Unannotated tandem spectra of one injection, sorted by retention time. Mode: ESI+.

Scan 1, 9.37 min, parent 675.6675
[360.353,16]; [640.631,100]; [675.668,12].

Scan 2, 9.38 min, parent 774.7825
[88.112,13]; [184.075,3]; [338.345,1]; [339.293,3]; [383.443,2]; [384.449,1]; [385.277,1]; [577.510,1]; [603.539,2]; [603.564,1]; [633.561,1]; [633.592,1]; [659.595,1]; [687.665,1]; [687.689,1]; [716.729,1]; [756.625,1]; [774.784,100].

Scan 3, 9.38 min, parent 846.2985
[184.073,13]; [207.031,4]; [221.085,14]; [281.046,5]; [295.103,8]; [369.124,9]; [443.146,3]; [661.615,100]; [788.598,3]; [846.291,59].

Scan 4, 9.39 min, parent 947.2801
[59.062,40]; [369.448,37]; [382.438,56]; [383.430,16]; [383.453,56]; [805.597,27]; [846.660,42]; [859.702,70]; [860.708,28]; [887.447,57]; [887.464,71]; [887.658,100]; [888.726,57]; [889.671,14]; [894.698,29]; [911.924,43].

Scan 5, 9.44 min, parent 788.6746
[184.072,100]; [489.397,8]; [491.412,8]; [493.428,5]; [517.424,9]; [547.470,10]; [549.488,4]; [573.491,7]; [601.522,7]; [603.538,68]; [771.654,5].

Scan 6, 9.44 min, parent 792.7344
[184.078,1]; [264.271,1]; [395.360,1]; [480.545,3]; [481.574,1]; [493.388,1]; [605.560,2]; [606.554,2]; [607.564,10]; [651.536,4]; [651.578,1]; [691.651,3]; [732.588,1]; [733.516,1]; [734.564,1]; [734.586,2]; [775.725,1]; [792.738,100].

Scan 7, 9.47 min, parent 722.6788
[247.203,8]; [291.237,12]; [337.277,18]; [423.398,10]; [425.398,50]; [480.553,8]; [579.353,10]; [607.547,11]; [607.574,11]; [635.604,9]; [663.466,7]; [664.649,8]; [687.635,83]; [704.673,13]; [705.480,36]; [705.673,14]; [705.710,12]; [722.671,100].

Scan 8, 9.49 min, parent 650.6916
[59.062,1]; [264.275,1]; [268.298,4]; [282.311,2]; [284.290,1]; [284.302,1]; [310.341,1]; [340.378,1]; [382.408,1]; [480.551,11]; [549.580,1]; [592.649,10]; [615.606,2]; [632.656,13]; [633.621,1]; [633.648,4]; [648.631,1]; [650.684,100].

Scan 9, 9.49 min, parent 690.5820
[191.109,13]; [203.102,18]; [219.135,14]; [411.309,29]; [426.472,17]; [453.336,36]; [480.553,71]; [481.367,32]; [481.558,60]; [575.497,100]; [575.521,17]; [577.479,15]; [672.627,21]; [672.686,42]; [673.528,25]; [673.556,53]; [673.577,59]; [673.656,17].

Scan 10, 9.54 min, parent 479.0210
[88.112,100]; [89.116,22]; [461.290,4].

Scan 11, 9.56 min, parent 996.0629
[264.267,6]; [480.548,21]; [549.545,3]; [577.577,6]; [977.862,100]; [996.076,14].

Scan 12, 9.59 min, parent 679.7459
[88.113,10]; [592.641,100]; [679.745,36].

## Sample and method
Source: Mus musculus
Time: 24 weeks of age
Treatment: high-fat diet plus streptozotocin, diet reversed to control
Material: dorsal root ganglia
Strain: C57BL/6
Title: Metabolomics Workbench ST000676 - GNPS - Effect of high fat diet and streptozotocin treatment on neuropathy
